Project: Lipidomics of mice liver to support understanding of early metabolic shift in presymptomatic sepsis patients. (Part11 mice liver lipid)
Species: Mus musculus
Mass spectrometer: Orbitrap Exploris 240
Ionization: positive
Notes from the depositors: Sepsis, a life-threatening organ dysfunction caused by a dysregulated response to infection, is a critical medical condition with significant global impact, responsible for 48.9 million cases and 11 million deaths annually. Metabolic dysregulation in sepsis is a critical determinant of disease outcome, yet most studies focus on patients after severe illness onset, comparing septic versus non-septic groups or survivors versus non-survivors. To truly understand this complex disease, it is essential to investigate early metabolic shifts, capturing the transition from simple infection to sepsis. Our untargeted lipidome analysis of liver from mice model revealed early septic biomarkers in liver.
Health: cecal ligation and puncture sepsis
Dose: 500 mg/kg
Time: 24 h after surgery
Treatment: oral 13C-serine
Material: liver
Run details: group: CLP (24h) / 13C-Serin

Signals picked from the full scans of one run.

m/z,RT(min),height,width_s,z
985.796,15.64,3.5e5,5,-
1014.844,15.64,1.6e5,5,-
836.620,15.64,1.4e5,5,-
1069.351,15.64,1.4e5,5,1
304.896,15.64,1.4e5,116,-
1475.993,15.64,1.3e5,4,-
797.928,15.64,1.2e5,12,-
1471.037,15.65,3.1e5,5,1
1202.335,15.65,2.3e5,4,1
774.566,15.65,1.6e5,9,1
832.608,15.65,1.5e5,6,-
731.535,15.66,2.1e5,3,-
272.944,15.66,1.4e5,38,-
782.240,15.66,1.2e5,5,3
764.572,15.67,1.5e5,10,-
790.588,15.67,1.3e5,28,-
880.717,15.68,8.4e5,4,1
885.674,15.68,3.9e5,4,1
997.802,15.68,3.4e5,5,-
1010.815,15.68,2.9e5,4,1
908.749,15.68,2.0e5,4,1
901.649,15.68,1.7e5,5,1
994.785,15.69,1.0e6,4,1
973.726,15.69,8.9e5,4,1
989.700,15.69,8.8e5,4,1
1015.715,15.69,6.2e5,4,1
999.741,15.69,5.7e5,5,1
1024.831,15.69,5.6e5,4,1
752.633,15.69,3.2e5,4,1
1050.849,15.69,3.0e5,4,1
740.676,15.69,2.7e5,11,1
1022.816,15.69,1.9e5,5,1
796.740,15.69,1.9e5,11,1
1036.832,15.69,1.8e5,4,1
952.274,15.73,5.1e5,4,2
745.629,15.73,1.4e5,9,1
927.682,15.75,1.8e5,3,1
911.712,15.75,1.5e5,3,1
792.707,15.76,2.7e5,7,1
906.754,15.76,2.2e5,5,1
848.768,15.76,1.7e5,7,1
797.663,15.76,1.6e5,7,1
813.637,15.76,1.3e5,5,-
967.713,15.77,1.1e6,7,1
1003.851,15.77,6.5e5,5,1
961.798,15.77,2.6e5,6,-
936.568,15.77,1.3e5,43,1
962.817,15.78,1.4e6,5,1
988.832,15.78,5.8e5,5,1
818.723,15.78,3.9e5,10,1
823.679,15.78,2.2e5,9,-
875.788,15.78,1.7e5,8,-
932.769,15.78,1.7e5,5,1
875.652,15.78,1.2e5,4,-
414.868,15.78,1.2e5,25,-
1017.731,15.79,3.4e5,7,1
1001.757,15.79,3.1e5,5,1
866.780,15.79,1.6e5,6,1
955.706,15.79,1.2e5,15,-
951.819,15.80,7.5e5,5,-
996.801,15.80,6.6e5,6,1
936.801,15.80,4.6e5,9,-
1052.865,15.80,2.1e5,5,1
1038.847,15.80,1.4e5,5,-
681.846,15.80,1.4e5,7,-
217.105,15.80,1.2e5,37,-
916.688,15.81,7.2e5,5,-
886.786,15.81,6.3e5,6,1
637.017,15.81,1.7e5,3,2
949.726,15.83,1.3e6,4,1
965.700,15.83,1.2e6,5,1
1000.832,15.83,9.6e5,5,1
865.669,15.83,9.1e5,5,1
991.716,15.83,7.7e5,4,1
975.741,15.83,7.0e5,4,1
1026.848,15.83,5.1e5,5,1
986.817,15.83,4.4e5,3,1
1012.832,15.83,2.5e5,5,1
782.083,15.83,1.8e5,7,-
720.874,15.83,1.3e5,8,-
788.479,15.83,1.2e5,31,-
972.799,15.84,1.1e6,5,-
1014.844,15.85,2.4e5,3,-
1029.866,15.85,2.3e5,11,-
521.328,15.85,1.7e5,9,-
744.453,15.85,1.5e5,32,-
811.605,15.85,1.4e5,9,-
778.915,15.85,1.4e5,5,-
989.284,15.86,7.1e5,3,2
748.547,15.86,2.5e5,5,-
1277.355,15.86,1.9e5,3,1
746.557,15.86,1.7e5,4,-
937.798,15.87,6.2e5,5,-
777.574,15.87,2.8e5,5,-
424.363,15.87,2.3e5,39,-
600.468,15.87,1.9e5,37,-
700.426,15.87,1.7e5,3,-
910.784,15.87,1.6e5,3,-
966.843,15.88,3.9e5,7,1
911.784,15.88,3.0e5,5,-
898.166,15.88,1.4e5,11,-
527.435,15.88,1.2e5,23,-
981.865,15.89,3.5e5,7,-
897.659,15.89,3.4e5,7,-
770.706,15.89,2.5e5,8,-
753.059,15.89,2.2e5,7,-
701.193,15.89,1.9e5,7,-
724.041,15.89,1.8e5,5,-
514.395,15.89,1.7e5,79,-
203.086,15.90,5.7e5,7,-
704.517,15.90,3.2e5,5,-
468.390,15.90,3.0e5,330,-
726.643,15.90,2.8e5,7,-
727.644,15.90,2.5e5,6,-
227.451,15.90,2.2e5,5,-
662.497,15.90,2.1e5,6,-
840.122,15.90,2.1e5,5,-
811.104,15.90,2.1e5,5,-
754.691,15.90,1.9e5,11,-
695.020,15.90,1.8e5,7,-
733.547,15.90,1.5e5,11,-
884.758,15.90,1.4e5,5,-
615.486,15.90,1.3e5,8,-
556.442,15.91,2.5e5,18,-
636.479,15.91,1.9e5,9,-
394.353,15.91,1.7e5,17,-
1034.677,15.91,1.5e5,12,-
350.892,15.91,1.2e5,12,-
961.797,15.92,4.9e5,4,-
452.395,15.92,2.3e5,12,-
745.548,15.92,2.1e5,9,-
727.537,15.92,1.4e5,6,-
585.443,15.92,1.3e5,5,-
973.804,15.93,8.9e5,6,-
616.463,15.93,2.7e5,16,-
1010.702,15.93,2.2e5,3,-
730.538,15.93,2.1e5,5,-
1014.846,15.93,1.9e5,6,-
739.887,15.93,1.9e5,12,-
495.428,15.93,1.8e5,3,-
473.377,15.93,1.5e5,15,-
549.507,15.93,1.5e5,9,-
1028.862,15.95,3.8e5,12,-
781.583,15.95,2.7e5,3,-
994.734,15.95,2.6e5,6,-
774.567,15.95,2.1e5,9,-
987.813,15.95,2.1e5,5,-
714.525,15.95,2.0e5,5,-
643.151,15.95,1.6e5,7,-
346.009,15.95,1.2e5,11,-
936.567,15.95,1.2e5,12,-
741.653,15.96,2.6e5,9,-
721.553,15.97,1.3e6,10,1
978.763,15.97,3.5e5,12,-
915.820,15.98,2.4e5,4,-
858.755,15.99,7.5e5,4,1
863.710,15.99,4.0e5,4,1
879.684,15.99,2.4e5,4,1
1026.293,16.00,4.9e5,3,2
708.588,16.00,1.5e5,11,-
884.769,16.01,5.5e5,5,1
889.725,16.01,4.1e5,4,1
905.699,16.01,2.3e5,4,-
740.220,16.02,1.3e5,10,-
942.836,16.02,1.1e5,3,-
1351.374,16.03,1.7e5,3,1
908.770,16.03,1.5e5,3,-
753.062,16.03,1.4e5,11,-
598.453,16.03,1.4e5,9,-
527.435,16.03,1.3e5,10,-
638.655,16.03,1.2e5,9,-
970.734,16.04,1.0e6,5,-
990.848,16.04,7.8e5,5,1
910.785,16.04,1.9e5,7,-
986.706,16.04,1.6e5,4,-
760.224,16.04,1.5e5,9,-
947.726,16.04,1.4e5,4,-
346.881,16.04,1.3e5,7,-
294.939,16.04,1.2e5,11,-
1354.369,16.04,1.2e5,4,-
1350.373,16.04,1.2e5,3,-
224.956,16.04,1.1e5,13,-
979.771,16.06,4.1e5,9,-
1030.878,16.06,2.9e5,7,1
424.363,16.06,2.2e5,12,-
1019.744,16.06,2.1e5,5,1
795.726,16.06,2.0e5,5,-
432.280,16.06,1.9e5,30,-
911.788,16.06,1.8e5,5,-
1003.772,16.06,1.6e5,5,1
1006.720,16.06,1.6e5,5,-
956.846,16.06,1.5e5,4,-
779.246,16.06,1.4e5,8,-
718.529,16.06,1.4e5,7,-
927.190,16.06,1.3e5,7,-
789.636,16.06,1.2e5,7,-
661.497,16.06,1.2e5,9,-
459.361,16.06,1.1e5,13,-
998.817,16.07,4.1e5,5,1
937.797,16.07,4.1e5,4,-
824.769,16.07,3.4e5,8,1
995.742,16.07,2.6e5,8,1
850.782,16.07,2.5e5,5,-
272.944,16.07,1.6e5,10,-
732.545,16.07,1.1e5,10,-
768.708,16.08,4.7e5,7,1
1024.833,16.08,1.5e5,7,1
758.222,16.08,1.4e5,7,-
825.695,16.09,4.9e5,4,1
841.667,16.09,2.5e5,4,-
934.786,16.09,2.4e5,5,1
862.785,16.09,2.3e5,5,-
362.926,16.09,1.2e5,13,-
820.738,16.10,8.5e5,6,1
877.804,16.10,3.3e5,4,-
243.942,16.10,1.5e5,10,-
521.328,16.10,1.4e5,5,-
888.802,16.11,1.4e6,5,1
778.579,16.11,1.7e5,6,-
740.554,16.11,1.6e5,3,-
1043.272,16.11,1.3e5,5,-
748.545,16.11,1.2e5,5,-
1066.802,16.12,3.6e5,3,2
980.777,16.12,2.4e5,7,-
975.819,16.13,7.3e5,14,-
1063.302,16.13,4.6e5,3,2
804.486,16.13,3.8e5,5,-
772.566,16.13,2.5e5,4,-
607.458,16.13,1.8e5,11,-
203.086,16.14,9.9e5,4,-
935.684,16.14,4.1e5,5,1
794.723,16.14,3.7e5,9,-
977.760,16.14,3.1e5,4,-
694.520,16.14,3.1e5,6,-
540.447,16.14,2.7e5,61,-
643.483,16.14,2.7e5,5,-
388.254,16.14,2.4e5,9,-
716.437,16.14,2.4e5,11,-
470.368,16.14,2.2e5,8,-
214.089,16.14,2.1e5,11,-
775.565,16.14,1.9e5,7,-
972.800,16.15,1.0e6,4,1
962.702,16.15,6.0e5,4,1
983.879,16.15,4.3e5,5,-
682.179,16.15,3.5e5,6,-
227.452,16.15,3.3e5,5,-
988.716,16.15,3.1e5,5,-
759.567,16.15,2.8e5,16,-
338.342,16.15,2.7e5,7,-
218.195,16.15,2.1e5,3,-
513.321,16.15,2.0e5,5,-
430.914,16.15,1.7e5,16,-
913.797,16.17,8.6e5,5,-
968.860,16.17,5.5e5,6,1
1000.832,16.17,4.3e5,5,-
961.698,16.17,4.1e5,4,-
700.596,16.17,3.9e5,11,-
838.785,16.17,3.6e5,9,-
743.545,16.17,3.3e5,5,-
837.290,16.17,3.3e5,6,-
258.098,16.17,3.0e5,75,-
783.726,16.17,2.7e5,10,-
283.175,16.17,2.6e5,27,-
658.510,16.17,2.5e5,7,-
440.358,16.17,2.4e5,114,-
672.411,16.17,2.0e5,11,-
912.799,16.18,5.0e5,5,-
735.546,16.18,3.8e5,3,-
722.583,16.18,2.4e5,20,-
636.477,16.18,2.1e5,5,-
714.618,16.19,8.6e5,4,1
528.411,16.19,2.6e5,38,-
459.361,16.19,1.4e5,13,-
902.728,16.20,3.1e5,3,-
760.463,16.20,2.2e5,53,-
787.677,16.20,2.0e5,6,-
745.548,16.20,1.9e5,5,-
856.636,16.20,1.9e5,3,-
701.191,16.20,1.3e5,6,-
976.831,16.21,1.0e6,6,-
990.848,16.21,9.1e5,5,1
782.723,16.21,5.0e5,9,-
901.728,16.21,3.4e5,4,-
917.699,16.21,2.9e5,3,-
781.581,16.21,1.8e5,11,-
875.652,16.21,1.8e5,3,-
989.828,16.21,1.6e5,3,-
1425.394,16.21,1.4e5,3,1
1030.879,16.22,3.8e5,4,-
972.736,16.22,2.9e5,8,-
808.739,16.22,2.1e5,7,1
354.285,16.22,1.5e5,13,-
1002.847,16.22,1.5e5,5,-
979.774,16.23,4.4e5,5,1
995.745,16.23,3.1e5,5,1
1100.312,16.23,2.4e5,3,2
1016.863,16.23,2.0e5,4,1
706.586,16.23,1.9e5,12,-
224.956,16.24,1.2e5,12,-
839.710,16.25,1.4e5,7,1
860.770,16.26,9.9e5,5,1
865.726,16.26,5.3e5,4,1
881.699,16.26,4.1e5,3,1
917.835,16.26,3.3e5,5,1
245.100,16.26,1.6e5,12,-
971.745,16.29,1.1e6,6,1
1006.879,16.30,1.3e6,5,1
886.786,16.30,9.3e5,5,1
891.741,16.30,4.9e5,5,1
992.862,16.30,4.8e5,11,1
907.715,16.30,3.1e5,5,1
1032.895,16.30,2.7e5,7,1
685.436,16.30,2.0e5,13,-
426.343,16.30,1.3e5,13,-
981.789,16.31,3.1e5,7,1
997.758,16.31,2.2e5,9,1
917.757,16.31,1.9e5,4,1
776.572,16.31,1.4e5,7,-
940.832,16.32,9.5e5,5,1
912.800,16.32,3.9e5,5,1
739.549,16.32,1.5e5,9,-
946.732,16.33,9.2e5,14,-
514.395,16.33,1.4e5,12,-
1018.879,16.33,1.3e5,9,-
684.203,16.34,1.3e5,9,-
855.813,16.35,4.0e5,5,-
1137.821,16.35,3.8e5,3,2
899.874,16.35,2.3e5,4,-
902.742,16.35,1.9e5,3,-
731.536,16.35,1.6e5,13,-
869.147,16.35,1.5e5,5,-
828.792,16.36,1.2e6,4,-
884.854,16.36,7.6e5,3,-
833.747,16.36,6.6e5,3,-
856.818,16.36,5.5e5,4,-
870.830,16.36,4.6e5,3,-
801.693,16.36,4.2e5,6,1
849.721,16.36,2.9e5,3,-
827.710,16.36,2.7e5,7,-
913.893,16.36,2.6e5,3,1
600.468,16.36,1.7e5,13,-
243.942,16.36,1.3e5,11,-
751.557,16.36,1.1e5,7,-
690.618,16.37,1.5e5,4,-
724.040,16.37,1.3e5,10,-
824.765,16.39,2.3e5,5,-
795.583,16.39,2.0e5,3,-
720.539,16.39,2.0e5,8,3
356.909,16.39,1.7e5,12,-
796.739,16.40,9.8e5,7,1
822.754,16.40,8.6e5,7,-
852.801,16.40,5.9e5,5,1
838.784,16.40,2.6e5,7,-
828.714,16.40,2.5e5,3,-
782.081,16.40,2.5e5,10,-
681.484,16.40,2.4e5,8,-
476.306,16.40,1.8e5,9,-
869.700,16.41,1.2e6,5,1
915.814,16.41,8.1e5,5,-
937.698,16.41,3.9e5,4,1
810.603,16.41,3.2e5,5,-
974.748,16.41,2.5e5,4,-
533.280,16.41,2.4e5,9,-
759.232,16.41,2.4e5,7,-
382.316,16.41,2.1e5,9,-
432.280,16.41,2.0e5,25,-
220.935,16.41,1.9e5,30,-
602.447,16.41,1.7e5,10,-
732.545,16.41,1.5e5,11,-
408.369,16.41,1.4e5,14,-
203.086,16.42,7.3e5,5,-
839.620,16.42,3.8e5,5,-
701.526,16.42,2.9e5,9,1
760.227,16.42,2.4e5,5,-
817.609,16.42,2.3e5,7,-
758.222,16.42,2.3e5,5,-
227.449,16.42,2.2e5,6,-
607.457,16.42,2.2e5,6,-
332.331,16.42,2.0e5,5,-
864.801,16.42,1.9e5,7,-
598.453,16.42,1.9e5,7,-
239.149,16.42,1.9e5,5,-
823.758,16.43,5.0e5,7,-
888.799,16.43,4.3e5,5,1
694.520,16.43,3.3e5,5,-
764.572,16.43,2.4e5,11,-
752.561,16.43,2.2e5,8,-
700.427,16.43,2.1e5,7,-
991.735,16.43,2.1e5,7,-
327.201,16.43,2.1e5,7,-
612.374,16.43,1.9e5,5,-
521.328,16.43,1.7e5,12,-
970.877,16.44,6.5e5,5,1
963.710,16.44,4.1e5,4,1
331.248,16.44,3.0e5,9,-
426.342,16.44,2.4e5,7,-
558.422,16.44,2.2e5,17,-
424.897,16.44,1.9e5,29,-
394.353,16.44,1.8e5,13,-
371.101,16.44,1.8e5,31,-
